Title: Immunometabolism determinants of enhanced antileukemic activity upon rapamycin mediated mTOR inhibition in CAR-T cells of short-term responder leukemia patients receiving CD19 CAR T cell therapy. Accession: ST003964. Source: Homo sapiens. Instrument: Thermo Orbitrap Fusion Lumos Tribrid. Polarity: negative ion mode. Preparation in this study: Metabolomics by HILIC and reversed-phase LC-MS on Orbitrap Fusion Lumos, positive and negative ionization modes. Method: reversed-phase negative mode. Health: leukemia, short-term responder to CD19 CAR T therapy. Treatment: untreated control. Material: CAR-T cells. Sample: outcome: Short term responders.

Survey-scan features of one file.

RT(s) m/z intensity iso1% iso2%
59 818.7859 3.0e5 - -
59 917.8380 2.7e5 - -
59 721.8626 2.7e5 - -
59 857.8376 2.6e5 - -
59 956.3113 2.3e5 - -
59 805.8225 2.3e5 - -
59 703.8417 2.3e5 - -
59 748.3701 2.0e5 71 -
59 816.3578 1.9e5 - -
59 290.9347 1.8e5 - -
59 870.8022 1.4e5 - -
60 854.3303 3.9e5 61 -
60 883.8443 3.4e5 - -
60 789.8501 3.3e5 - -
60 823.8439 3.2e5 - -
60 922.3179 3.2e5 69 -
60 891.8311 2.7e5 - -
60 915.7973 2.5e5 - -
60 794.3296 2.3e5 - -
60 684.3624 2.3e5 - -
60 925.8253 2.3e5 - -
60 687.8694 2.2e5 - -
60 899.8183 2.0e5 - -
60 729.8506 1.8e5 - -
60 1022.7479 1.7e5 - -
61 1019.8196 3.1e5 - -
61 951.8312 2.9e5 - -
61 1087.8072 2.8e5 - -
61 771.8289 2.7e5 - -
61 959.8187 2.5e5 - -
61 797.8382 2.4e5 - -
61 112.9810 2.4e5 - -
61 669.8481 2.2e5 - -
61 862.3166 2.2e5 - -
61 763.8433 2.1e5 - -
61 990.3052 1.9e5 - -
61 839.8164 1.8e5 - -
61 1155.7933 2.6e5 - -
61 358.9223 2.1e5 - -
61 975.7931 2.0e5 - -
61 855.8326 1.7e5 - -
62 1042.1474 5.8e5 - -
62 1302.7615 5.6e5 - -
62 1183.4463 5.4e5 - -
62 1206.1097 4.6e5 - -
62 974.1601 3.9e5 - -
62 1099.8054 3.2e5 - -
62 156.9755 3.0e5 - -
62 1058.7904 3.0e5 - -
62 1311.2537 2.9e5 - -
62 753.8526 2.8e5 - -
62 448.8922 2.1e5 - -
62 873.8107 2.1e5 - -
62 1110.4690 2.1e5 - -
63 1276.7586 7.5e5 - -
63 979.4843 6.3e5 - -
63 1115.4597 6.2e5 - -
63 1336.7582 5.7e5 - -
63 1031.8183 5.1e5 - -
63 1370.7496 4.2e5 - -
63 1194.0975 4.2e5 - -
63 1171.4339 4.2e5 - -
63 1404.7446 3.5e5 - -
63 1138.4571 3.3e5 - -
63 1229.1074 3.1e5 - -
63 1342.0834 3.0e5 - -
63 1239.7560 2.5e5 - -
63 1303.2664 2.4e5 - -
63 974.4945 2.4e5 - -
63 1446.7272 2.0e5 - -
63 246.9449 7.0e5 - -
63 1143.4475 6.4e5 - -
63 1007.4714 6.3e5 - -
63 1002.1474 6.1e5 - -
63 956.8218 5.5e5 - -
63 1133.2992 5.4e5 82 -
63 1234.0974 5.2e5 - -
63 1126.1093 5.0e5 - -
63 518.8949 4.9e5 - -
63 586.8823 4.8e5 - -
63 1075.7922 4.5e5 100 -
63 450.9079 4.5e5 - -
63 1053.4648 4.3e5 - -
63 722.8584 4.1e5 - -
63 382.9198 3.9e5 - -
63 1087.4730 3.8e5 - -
63 1121.4517 3.6e5 - -
63 1002.4814 3.6e5 99 -
63 790.8461 3.4e5 - -
63 380.9041 3.4e5 - -
63 1345.2469 3.2e5 - -
63 1412.7338 3.2e5 - -
63 1070.8005 3.2e5 - -
63 1065.1443 3.1e5 - -
63 1239.4212 2.9e5 - -
63 1307.4068 2.7e5 - -
63 1319.4211 2.7e5 170 -
63 1211.7682 2.6e5 - -
63 1184.1156 2.6e5 - -
63 997.1573 2.4e5 - -
63 1269.2730 2.3e5 94 -
63 1415.3954 2.0e5 - -
63 1274.7640 1.8e5 - -
64 1268.7715 7.4e5 30 -
64 1092.7975 7.1e5 - -
64 1141.2862 7.0e5 71 -
64 1081.2863 6.9e5 118 -
64 1352.7328 6.9e5 - -
64 1188.7702 6.3e5 - -
64 1160.7847 6.0e5 - -
64 1115.2797 5.4e5 133 -
64 631.3806 5.4e5 - -
64 1211.4342 5.3e5 - -
64 1378.7403 5.2e5 - -
64 1420.7209 5.2e5 - -
64 1318.7387 5.1e5 89 -
64 1098.4571 5.0e5 - -
64 1149.2729 4.8e5 142 -
64 1167.2932 4.7e5 - -
64 1183.2684 4.7e5 132 -
64 1243.2668 4.5e5 81 -
64 1277.2587 4.4e5 - -
64 1121.1185 4.4e5 - -
64 1228.7717 4.4e5 - -
64 654.8705 4.3e5 - -
64 1093.1322 4.3e5 - -
64 1386.7256 4.2e5 62 -
64 1201.2862 4.1e5 - -
64 1206.4438 4.0e5 - -
64 1256.7578 3.9e5 - -
64 1161.1190 3.8e5 - -
64 1143.7812 3.6e5 121 -
64 1035.4595 3.6e5 - -
64 1296.7582 3.6e5 - -
64 1093.4659 3.6e5 - -
64 1234.4320 3.5e5 240 -
64 1325.0812 3.4e5 - -
64 1274.0968 3.3e5 - -
64 1116.1278 3.3e5 - -
64 1360.7193 3.3e5 - -
64 1194.7650 3.0e5 - -
64 1126.7780 2.7e5 - -
64 1347.4076 2.6e5 - -
65 1310.7526 7.5e5 - -
65 1122.7648 7.1e5 48 -
65 1075.4591 6.7e5 - -
65 1344.7463 6.7e5 - -
65 1138.1217 6.4e5 - -
65 1047.2923 5.9e5 139 -
65 1209.2736 5.4e5 76 -
65 1053.1311 5.3e5 - -
65 1190.7527 5.2e5 - -
65 1058.1210 5.1e5 - -
65 1103.4474 4.9e5 - -
65 596.8851 4.4e5 - -
65 1279.4227 4.4e5 - -
65 1251.4349 4.3e5 - -
65 1070.4701 4.2e5 - -
65 990.1349 4.1e5 - -
65 1166.4434 4.1e5 328 -
65 1292.7331 3.9e5 - -
65 1189.1070 3.4e5 - -
65 1149.4405 3.1e5 218 -
65 1081.4535 2.6e5 311 -
65 1025.4778 2.6e5 - -
65 1330.0706 2.3e5 - -
65 1161.4514 2.2e5 - -
65 1088.7712 6.5e5 - -
65 984.8069 6.4e5 - -
65 707.3549 6.2e5 128 -
65 1103.7815 4.5e5 - -
65 953.2974 4.3e5 96 -
65 673.3612 4.3e5 - -
65 1258.7384 3.9e5 - -
65 1217.2602 3.9e5 148 -
65 334.9205 3.3e5 - -
65 851.3160 3.1e5 161 -
65 1285.2477 3.1e5 134 -
65 1232.7350 2.7e5 - -
66 114.9898 5.6e5 - -
66 840.7826 4.8e5 - -
66 817.3231 4.6e5 82 -
66 894.7968 3.7e5 - -
66 885.3102 3.4e5 151 -
66 919.3032 3.2e5 173 -
66 486.8696 3.0e5 - -
66 956.7816 7.0e5 - -
66 829.8270 5.9e5 - -
66 704.8531 5.6e5 - -
66 719.8586 5.4e5 - -
66 680.8467 5.4e5 - -
66 772.8399 5.3e5 - -
66 670.8594 5.3e5 - -
66 772.7956 5.1e5 - -
66 554.8570 4.5e5 - -
66 753.8529 4.4e5 - -
66 787.8459 4.1e5 - -
66 790.8147 3.8e5 - -
66 678.8467 3.6e5 - -
66 749.3358 2.9e5 148 -
67 321.0529 7.4e5 - -
67 732.8167 5.1e5 - -
67 636.8234 4.5e5 - -
67 173.1045 3.1e5 - -
68 475.1905 2.3e5 - -
69 210.8423 7.3e5 - -
69 131.0463 7.3e5 - -
69 416.8284 7.2e5 - -
69 354.8278 7.2e5 - -
69 294.8246 7.1e5 - -
69 536.9652 7.1e5 - -
69 617.1314 6.7e5 - -
69 412.9648 6.6e5 - -
69 594.9238 6.6e5 - -
69 512.7604 6.2e5 - -
69 394.7986 5.8e5 - -
69 510.7634 5.6e5 - -
69 624.0063 5.1e5 - -
69 476.7839 5.1e5 - -
69 361.8806 5.0e5 - -
69 142.9752 4.9e5 - -
69 303.9219 3.8e5 - -
69 362.1062 3.3e5 - -
69 488.9413 3.1e5 - -
69 403.9041 3.0e5 - -
69 189.9890 2.8e5 - -
69 550.9419 2.8e5 - -
69 656.7458 1.9e5 - -
69 341.9433 7.2e5 - -
69 345.9455 7.1e5 - -
69 694.9453 7.1e5 - -
69 410.8203 6.6e5 - -
69 359.8837 6.3e5 - -
69 536.7868 5.7e5 - -
69 348.8198 5.7e5 - -
69 505.9224 5.5e5 - -
69 290.8612 5.4e5 - -
69 350.8170 5.3e5 - -
69 251.9892 5.2e5 - -
69 138.9147 5.1e5 - -
69 479.8423 5.1e5 - -
69 472.8205 4.8e5 - -
69 603.8435 4.7e5 - -
69 250.8607 4.6e5 - -
69 696.7642 4.6e5 - -
69 271.0041 4.2e5 - -
69 373.0242 4.1e5 - -
69 258.8736 4.1e5 - -
69 167.8369 4.0e5 - -
69 581.8610 3.9e5 - -
69 598.7872 3.8e5 - -
69 248.8637 3.7e5 - -
69 553.0045 3.7e5 - -
69 527.9043 3.6e5 - -
69 227.9836 3.4e5 - -
69 423.8812 3.3e5 - -
69 516.8023 3.3e5 - -
69 492.9833 3.2e5 - -
69 344.0191 3.2e5 - -
69 430.9832 3.1e5 - -
69 592.7794 3.0e5 - -
69 470.7762 3.0e5 - -
69 283.9451 2.9e5 - -
69 254.9024 2.7e5 - -
69 311.0242 2.7e5 - -
69 418.8254 2.6e5 - -
69 672.9638 2.5e5 - -
69 559.8789 2.5e5 - -
69 293.0428 2.4e5 - -
69 457.9535 2.4e5 - -
69 585.8632 2.1e5 - -
69 228.8609 2.0e5 - -
69 218.9328 1.9e5 - -
69 412.8179 1.9e5 - -
69 292.8586 1.8e5 - -
69 443.9229 1.7e5 - -
69 519.9536 1.7e5 - -
69 399.9949 1.7e5 - -
69 379.8993 1.6e5 - -
70 219.0455 7.2e5 - -
70 232.9026 7.0e5 - -
70 352.8616 6.8e5 - -
70 532.8416 6.6e5 - -
70 206.0016 6.5e5 - -
70 280.0356 6.5e5 - -
70 168.0279 5.0e5 - -
70 406.0196 4.8e5 - -
70 169.8343 4.6e5 - -
70 108.9021 4.3e5 - -
70 674.7825 4.0e5 - -
70 172.8995 3.0e5 - -
70 110.8992 2.9e5 - -
70 296.8951 2.7e5 - -
70 450.8387 2.6e5 - -
70 220.0326 2.4e5 - -
70 570.7973 2.1e5 - -
70 334.0078 2.0e5 - -
70 497.9718 2.0e5 - -
70 378.0128 1.9e5 - -
70 181.0719 1.9e5 - -
70 376.1018 1.8e5 - -
70 525.9783 1.8e5 - -
70 475.9899 1.4e5 - -
70 401.9379 1.2e5 - -
71 363.9819 4.5e5 - -
71 330.8798 3.0e5 - -
71 652.8011 3.0e5 - -
71 196.9509 2.7e5 - -
71 255.8160 2.2e5 - -
71 593.9910 1.3e5 - -
71 428.8567 9.8e4 - -
71 384.0375 8.4e4 - -
71 165.0406 4.8e5 - -
71 630.8193 1.9e5 - -
71 258.9825 1.4e5 - -
71 179.8923 1.3e5 - -
71 289.0336 1.2e5 - -
71 668.7745 7.6e4 - -
72 321.8089 7.5e5 - -
72 233.8352 4.7e5 - -
72 158.9255 3.9e5 - -
72 235.8323 3.2e5 - -
72 171.0068 3.0e5 - -
72 138.8902 2.9e5 - -
72 452.0501 2.5e5 - -
72 277.0331 2.5e5 - -
72 225.8289 2.1e5 - -
72 474.0317 2.0e5 - -
72 139.9846 1.8e5 - -
72 178.8939 1.7e5 - -
72 572.0086 1.7e5 - -
72 412.0318 1.7e5 - -
72 178.9403 1.4e5 - -
72 260.9804 1.4e5 - -
72 550.0269 9.2e4 - -
72 279.0489 8.9e4 - -
72 669.9862 7.8e4 - -
72 350.0313 7.7e4 - -
72 510.8597 1.6e5 - -
72 323.8059 1.1e5 - -
72 691.9677 8.1e4 - -
73 259.0228 3.6e5 - -
73 233.0071 2.4e5 - -
73 383.8092 1.5e5 - -
73 445.0538 1.2e5 - -
73 265.8242 9.6e4 - -
73 323.0795 8.2e4 - -
73 381.8121 4.5e5 - -
73 229.0123 2.5e5 - -
73 263.8025 1.4e5 - -
73 219.8392 1.4e5 - -
73 219.8668 8.1e4 - -
74 124.9916 5.3e5 - -
74 156.8661 3.6e5 - -
74 308.0994 3.3e5 14 -
74 151.8745 2.7e5 - -
74 134.8889 2.0e5 - -
74 157.0369 1.2e5 - -
75 154.8692 5.6e5 - -
75 345.0803 5.2e5 9 -
75 159.9656 2.1e5 - -
75 367.0622 1.5e5 - -
75 241.0123 1.0e5 - -
75 390.7346 9.6e4 - -
75 197.7887 9.3e4 - -
75 213.8030 2.1e5 - -
75 241.7586 1.8e5 - -
75 212.8060 9.7e4 - -
77 447.0639 2.7e5 16 -
77 210.8089 2.0e5 - -
77 243.7558 1.3e5 - -
77 446.6746 1.0e5 - -
77 523.0587 8.7e4 - -
77 173.8431 3.2e5 - -
77 175.8401 3.2e5 - -
77 208.8118 1.4e5 - -
77 274.1052 1.3e5 - -
77 178.8343 1.3e5 - -
77 165.8443 1.0e5 - -
77 239.7611 9.7e4 - -
77 177.8373 9.7e4 - -
77 420.6513 8.7e4 - -
77 206.8405 7.8e4 - -
78 203.8445 2.2e5 - -
78 170.8481 2.0e5 - -
78 197.7920 1.1e5 - -
78 284.8434 9.6e4 - -
78 262.7651 7.8e4 - -
78 195.8203 3.4e5 - -
78 199.8159 2.3e5 - -
78 318.7054 2.0e5 - -
78 211.8312 1.4e5 - -
78 134.9021 1.3e5 - -
78 299.7313 9.9e4 - -
79 196.8435 5.7e5 - -
79 198.8398 3.4e5 - -
79 161.8503 3.1e5 - -
79 163.8473 3.1e5 - -
79 197.8252 1.2e5 - -
80 420.0232 4.9e5 11 -
